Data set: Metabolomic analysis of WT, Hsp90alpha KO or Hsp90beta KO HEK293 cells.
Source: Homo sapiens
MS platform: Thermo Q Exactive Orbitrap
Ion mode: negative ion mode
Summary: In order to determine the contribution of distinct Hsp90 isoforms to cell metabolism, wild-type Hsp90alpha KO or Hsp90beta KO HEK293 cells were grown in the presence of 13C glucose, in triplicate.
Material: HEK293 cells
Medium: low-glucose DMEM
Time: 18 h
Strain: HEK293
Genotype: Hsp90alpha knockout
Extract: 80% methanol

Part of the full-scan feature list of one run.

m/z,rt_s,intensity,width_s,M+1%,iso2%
456.689,822,4.3e4,15,-,-
78.794,822,3.9e4,6,-,-
712.133,822,3.4e4,17,-,-
206.057,822,3.4e4,68,-,-
264.161,822,3.2e4,59,-,-
344.039,822,3.2e4,24,-,-
177.092,822,3.2e4,7,-,-
200.174,822,3.1e4,18,-,-
807.113,823,1.6e5,21,-,-
104.757,823,6.7e4,12,-,-
76.269,823,5.1e4,14,-,-
234.158,823,4.3e4,166,-,-
521.970,823,4.1e4,19,-,-
152.789,823,3.4e4,14,-,-
149.036,823,3.4e4,34,-,-
505.005,823,3.3e4,10,-,-
166.994,823,3.2e4,12,-,-
289.995,824,2.6e5,16,-,-
272.089,824,4.6e4,12,-,-
927.076,824,4.0e4,24,-,-
155.002,826,3.9e5,51,-,-
633.132,826,3.8e5,20,22,11
190.036,826,1.7e5,12,-,-
202.072,826,1.2e5,19,-,-
228.051,826,1.0e5,15,-,-
306.574,826,8.3e4,17,-,-
615.152,827,5.1e4,12,-,-
333.029,827,5.0e4,17,-,-
758.123,827,4.2e4,12,-,-
192.042,827,3.4e4,70,-,-
423.993,827,3.2e4,14,-,-
731.113,828,2.2e5,24,28,-
905.095,828,5.1e4,28,-,-
808.116,828,5.0e4,24,-,-
753.098,828,3.9e4,21,-,-
158.082,829,2.0e5,300,-,-
432.055,829,6.0e4,11,-,-
829.095,831,1.1e5,26,-,-
404.053,831,7.6e4,55,-,-
278.098,831,5.7e4,28,-,-
220.083,831,3.2e4,10,-,-
154.975,832,3.2e5,14,-,-
156.982,832,3.2e5,14,-,-
340.968,832,7.1e4,10,-,-
435.065,832,6.3e4,10,-,-
343.978,832,5.9e4,13,-,-
252.952,832,5.8e4,11,-,-
190.000,832,4.2e4,16,-,-
153.056,832,4.1e4,88,-,-
800.161,832,4.0e4,9,-,-
373.989,833,3.7e5,13,8,10
130.061,833,9.8e4,10,-,-
342.975,833,7.8e4,9,-,-
345.985,833,7.0e4,10,-,-
423.065,833,4.1e4,16,-,-
306.024,833,3.3e4,13,-,-
370.979,834,2.2e5,10,14,-
149.009,834,7.2e4,15,-,-
325.072,834,5.7e4,11,-,-
304.944,834,4.9e4,18,-,-
194.057,834,3.3e4,14,-,-
376.999,836,1.9e5,13,-,-
328.081,836,9.5e4,14,-,-
380.939,836,6.3e4,13,-,-
72.009,836,6.1e4,292,-,-
307.955,836,4.5e4,20,-,-
405.932,836,4.3e4,13,-,-
206.968,836,4.2e4,18,-,-
148.053,836,4.0e4,26,-,-
284.911,837,9.3e4,16,-,-
287.921,837,7.9e4,18,-,-
273.483,837,4.4e4,13,-,-
383.950,838,6.2e4,13,-,-
402.921,838,4.1e4,20,-,-
181.062,838,3.9e4,63,-,-
91.030,838,3.6e4,13,-,-
169.098,838,3.2e4,28,-,-
209.978,838,3.1e4,11,-,-
195.008,839,3.1e5,14,-,-
236.023,839,2.0e5,15,-,-
461.072,839,9.1e4,14,-,-
459.066,839,8.9e4,11,-,-
341.999,839,4.5e4,29,-,-
119.039,839,4.5e4,29,-,-
119.039,839,4.5e4,20,-,-
465.982,841,1.4e5,20,-,-
219.563,841,1.4e5,17,-,-
440.132,841,6.4e4,15,-,-
588.078,842,1.5e5,15,19,-
594.098,842,5.9e4,17,-,-
593.094,842,4.8e4,10,-,-
303.100,842,4.1e4,11,-,-
149.036,842,3.1e4,8,-,-
275.089,843,3.9e5,15,15,12
209.030,843,8.0e4,20,-,-
373.065,843,6.2e4,14,-,-
591.088,843,3.4e4,8,-,-
128.032,843,3.3e4,25,-,-
318.094,843,3.1e4,17,-,-
400.067,845,1.3e5,18,-,-
403.009,845,1.0e5,17,-,-
182.046,845,4.4e4,256,-,-
86.738,845,4.0e4,10,-,-
716.982,845,3.8e4,9,-,-
325.065,846,2.6e5,14,14,-
423.042,846,2.6e5,15,16,-
521.020,846,2.4e5,14,-,-
607.177,846,1.2e5,11,34,-
619.002,846,1.2e5,11,-,-
500.987,846,7.7e4,17,-,-
543.002,846,5.7e4,15,-,-
499.037,846,5.5e4,17,-,-
91.031,846,4.2e4,14,-,-
75.773,846,3.3e4,9,-,-
727.143,846,3.2e4,5,-,-
131.083,847,3.8e5,23,-,-
306.077,847,3.6e5,176,-,-
98.967,847,8.5e4,80,-,-
141.092,847,4.1e4,253,-,-
629.161,847,3.5e4,6,-,-
308.057,847,3.4e4,32,-,-
344.005,847,3.2e4,18,-,-
461.027,847,3.2e4,11,-,-
510.859,848,5.1e4,28,-,-
640.984,848,4.5e4,14,-,-
96.973,848,4.5e4,36,-,-
105.038,848,3.3e4,15,-,-
173.045,848,3.3e4,35,-,-
198.918,850,1.3e5,32,-,-
532.842,850,6.4e4,25,-,-
165.041,850,5.6e4,263,-,-
353.005,851,1.6e5,13,-,-
473.072,851,5.9e4,10,-,-
414.858,851,5.5e4,23,-,-
412.882,852,2.5e5,31,-,-
359.050,852,2.0e5,13,-,-
154.928,852,1.6e5,32,-,-
298.932,852,7.4e4,27,-,-
243.062,852,4.7e4,6,-,-
140.072,852,4.6e4,68,-,-
336.887,853,1.2e5,25,-,-
283.055,853,7.5e4,14,-,-
198.959,853,5.8e4,36,-,-
292.867,853,4.5e4,24,-,-
576.988,853,3.8e4,8,-,-
274.887,853,3.6e4,23,-,-
457.027,853,3.5e4,5,-,-
381.032,855,1.0e5,13,-,-
434.864,855,8.8e4,28,-,-
170.977,855,6.8e4,12,-,-
638.037,855,5.3e4,13,-,-
479.009,855,5.1e4,8,-,-
387.045,855,3.9e4,6,-,-
289.068,856,1.2e5,10,-,-
318.512,856,9.5e4,19,-,-
328.081,856,8.0e4,10,-,-
156.925,856,5.0e4,33,-,-
354.061,857,3.6e5,23,11,-
367.016,857,6.5e4,9,-,-
325.072,857,4.6e4,6,-,-
96.973,857,3.6e4,9,-,-
192.067,857,3.4e4,17,-,-
345.034,859,2.2e5,9,-,-
292.914,859,6.8e4,11,-,-
471.066,859,6.1e4,9,-,-
186.965,859,5.8e4,10,-,-
474.076,859,5.3e4,14,-,-
229.047,860,2.9e5,11,-,-
88.988,860,2.4e5,18,-,-
314.896,860,1.6e5,9,-,-
610.118,860,1.1e5,13,-,-
359.040,860,1.0e5,9,-,-
267.962,860,7.4e4,13,-,-
387.035,860,6.5e4,8,-,-
264.952,860,6.4e4,5,-,-
269.039,860,5.0e4,12,-,-
285.963,861,3.4e5,19,-,-
216.919,861,2.6e5,14,-,-
345.024,861,2.4e5,9,-,-
336.878,861,4.2e4,9,-,-
412.870,861,3.9e4,27,-,-
211.061,861,3.5e4,263,-,-
282.953,862,3.4e5,19,-,-
404.043,862,4.2e4,10,-,-
159.114,862,4.0e4,35,-,-
100.040,862,3.8e4,36,-,-
314.886,862,3.7e4,6,-,-
294.862,862,3.5e4,8,-,-
90.011,862,3.5e4,20,-,-
216.909,864,3.3e5,11,-,-
535.586,864,1.4e5,19,68,-
269.910,864,8.6e4,13,-,-
174.937,864,7.6e4,23,-,-
180.067,864,4.1e4,222,-,-
218.905,864,3.5e4,9,-,-
445.027,865,2.1e5,19,37,-
304.553,865,7.9e4,17,-,-
266.900,865,7.1e4,14,-,-
269.957,865,6.8e4,10,-,-
340.978,865,6.2e4,11,-,-
254.904,865,5.3e4,24,-,-
96.957,865,4.7e4,13,-,-
447.034,866,3.6e5,18,-,-
337.968,866,1.2e5,11,-,-
539.984,866,7.7e4,10,-,-
150.056,866,5.5e4,259,-,-
334.958,866,5.2e4,11,-,-
178.963,866,4.7e4,19,-,-
387.098,866,3.7e4,9,-,-
535.084,867,3.3e5,19,-,-
389.105,867,2.7e5,15,12,-
98.956,867,2.6e5,18,-,-
195.927,867,2.6e5,14,-,-
269.949,867,1.6e5,14,-,-
282.473,867,1.4e5,15,-,-
196.885,867,1.3e5,21,-,-
97.959,867,6.4e4,10,-,-
482.990,867,4.6e4,15,-,-
155.035,867,4.4e4,157,-,-
537.592,867,3.7e4,9,-,-
580.936,869,2.5e5,19,16,-
176.917,869,1.3e5,11,-,-
253.467,869,1.3e5,16,-,-
567.964,869,7.1e4,16,-,-
273.002,869,6.7e4,19,-,-
779.231,869,6.2e4,25,-,-
379.005,869,6.1e4,15,-,-
495.450,869,3.4e4,7,-,-
254.470,870,2.6e5,15,19,-
284.481,870,2.1e5,18,26,-
569.971,870,1.3e5,14,-,-
289.961,870,1.3e5,16,-,-
242.482,870,1.2e5,12,49,-
194.920,870,1.1e5,11,-,-
370.969,870,9.5e4,15,-,-
158.925,870,6.8e4,19,-,-
371.538,870,5.8e4,20,-,-
482.925,870,5.7e4,19,-,-
773.211,870,5.0e4,27,-,-
448.037,870,3.8e4,18,-,-
111.045,870,3.7e4,10,-,-
607.083,870,3.7e4,12,-,-
192.959,870,3.3e4,29,-,-
243.485,871,2.3e5,16,-,-
386.095,871,2.1e5,16,35,-
252.966,871,1.4e5,15,-,-
389.607,871,8.0e4,19,-,-
966.955,871,7.3e4,11,-,-
971.972,871,7.2e4,14,-,-
507.953,871,7.1e4,20,-,-
72.894,871,7.1e4,12,-,-
968.959,871,4.8e4,11,83,63
609.089,871,4.5e4,9,-,-
300.950,871,4.1e4,23,-,-
263.968,871,3.8e4,10,-,-
612.101,871,3.4e4,9,-,-
564.954,872,2.5e5,19,29,-
283.477,872,1.4e5,15,38,-
566.960,872,7.7e4,15,-,-
604.073,872,7.3e4,20,-,-
582.943,872,6.9e4,19,-,-
252.960,872,6.5e4,12,-,-
336.016,872,5.6e4,16,-,-
493.946,872,5.5e4,14,-,-
253.969,872,4.7e4,15,-,-
338.023,872,3.5e4,10,-,-
218.103,872,3.4e4,57,-,-
603.918,872,3.4e4,9,-,-
120.743,872,3.3e4,10,-,-
509.960,874,1.3e5,19,-,-
585.955,874,1.3e5,21,-,-
610.095,874,1.1e5,16,-,-
241.479,874,7.3e4,15,-,-
496.454,874,6.7e4,14,-,-
161.036,874,6.1e4,265,-,-
341.033,874,6.0e4,14,-,-
583.949,874,5.4e4,10,-,-
615.112,874,5.1e4,15,-,-
310.985,874,4.2e4,18,-,-
202.987,874,4.1e4,24,-,-
128.018,874,3.7e4,243,-,-
290.965,874,3.5e4,10,-,-
194.057,874,3.3e4,21,-,-
187.025,874,3.3e4,14,-,-
220.083,874,3.3e4,54,-,-
97.029,874,3.2e4,15,-,-
155.002,875,4.0e5,72,-,-
504.944,875,2.7e5,20,16,-
138.971,875,1.7e5,15,-,-
275.017,875,1.3e5,33,-,-
281.037,875,1.1e5,23,-,-
130.061,875,1.1e5,60,-,-
506.950,875,9.4e4,19,-,-
303.459,875,7.8e4,20,-,-
292.474,875,6.3e4,21,-,-
157.062,875,6.3e4,298,-,-
605.934,875,5.4e4,14,-,-
127.076,875,4.8e4,263,-,-
604.929,875,4.7e4,26,-,-
490.988,875,4.6e4,18,-,-
208.036,875,4.3e4,267,-,-
231.006,875,4.2e4,275,-,-
618.888,875,3.7e4,15,-,-
94.981,875,3.2e4,14,-,-
292.914,875,3.2e4,8,-,-
96.966,875,3.1e4,77,-,-
602.921,876,1.9e5,21,-,-
607.938,876,7.7e4,26,-,-
372.985,876,7.5e4,18,-,-
308.978,876,7.0e4,47,-,-
313.995,876,6.8e4,42,-,-
344.030,876,6.0e4,9,-,-
119.030,876,4.9e4,91,-,-
195.041,876,3.3e4,36,-,-
352.959,877,2.0e5,9,-,-
254.991,877,1.8e5,15,-,-
200.986,877,9.1e4,18,-,-
358.979,877,8.1e4,10,-,-
220.887,877,4.3e4,269,-,-
506.991,877,3.7e4,19,-,-
261.011,879,9.1e4,13,-,-
91.031,879,4.5e4,19,-,-
87.045,880,5.0e4,299,-,-
311.989,880,3.7e4,25,-,-
128.032,880,3.2e4,25,-,-
624.904,880,3.2e4,14,-,-
191.009,881,9.4e4,22,-,-
584.973,881,3.9e4,17,-,-
71.995,881,3.4e4,5,-,-
405.020,882,6.6e4,14,-,-
699.921,882,5.0e4,16,-,-
251.470,882,4.6e4,14,-,-
168.067,882,4.3e4,258,-,-
488.999,882,3.4e4,10,-,-
508.976,882,3.3e4,10,-,-
362.012,882,3.3e4,6,-,-
119.025,882,3.1e4,16,-,-
281.480,884,3.8e5,18,26,-
288.987,884,2.5e5,18,-,-
579.957,884,1.8e5,18,-,-
290.994,884,1.2e5,16,-,-
563.970,884,8.0e4,15,-,-
116.043,884,5.9e4,262,-,-
282.985,884,4.5e4,13,-,-
193.016,884,4.2e4,6,-,-
677.939,884,3.3e4,13,-,-
484.987,885,2.4e5,19,34,-
407.027,885,1.4e5,16,-,-
290.968,885,1.0e5,15,-,-
289.469,885,5.2e4,13,-,-
328.081,885,3.5e4,9,-,-
240.485,886,1.1e5,18,-,-
601.940,886,1.0e5,19,-,-
283.989,886,8.1e4,17,-,-
150.002,886,7.1e4,300,-,-
295.984,886,6.7e4,15,-,-
154.026,886,5.0e4,256,-,-
292.975,886,4.7e4,15,-,-
211.134,886,4.5e4,253,-,-
300.458,886,3.7e4,11,-,-
282.479,886,3.7e4,11,-,-
191.011,888,2.3e5,13,-,-
288.997,888,5.6e4,15,-,-
172.062,888,4.8e4,256,-,-
178.051,888,3.9e4,248,-,-
190.950,888,3.5e4,17,-,-
191.034,888,3.3e4,23,-,-
503.959,889,1.4e5,18,-,-
436.967,889,9.3e4,27,-,-
331.000,889,5.3e4,264,-,-
282.484,889,4.4e4,16,-,-
366.026,889,4.0e4,10,-,-
89.007,889,3.4e4,165,-,-
184.955,889,3.4e4,11,-,-
144.111,889,3.1e4,58,-,-
273.010,890,1.3e5,15,-,-
213.002,890,1.1e5,19,-,-
259.036,890,4.7e4,261,-,-
410.962,890,4.3e4,15,-,-
168.999,890,4.0e4,19,-,-
196.036,891,3.4e5,20,-,-
310.978,891,1.8e5,24,-,-
113.016,891,1.8e5,22,-,-
112.012,891,1.7e5,27,-,-
372.046,891,4.8e4,13,-,-
290.945,891,3.8e4,15,-,-
194.989,891,3.3e4,17,-,-
191.013,893,2.1e5,10,-,-
312.985,893,8.5e4,20,-,-
145.087,893,7.8e4,311,-,-
122.033,893,5.4e4,303,-,-
88.012,893,4.8e4,81,-,-
405.029,893,4.0e4,8,-,-
172.001,893,3.5e4,17,-,-
181.062,893,3.2e4,36,-,-
172.098,894,4.2e4,265,-,-
189.031,894,3.2e4,33,-,-
442.987,895,1.0e5,27,-,-
347.013,895,5.8e4,28,-,-
562.948,895,5.2e4,32,-,-
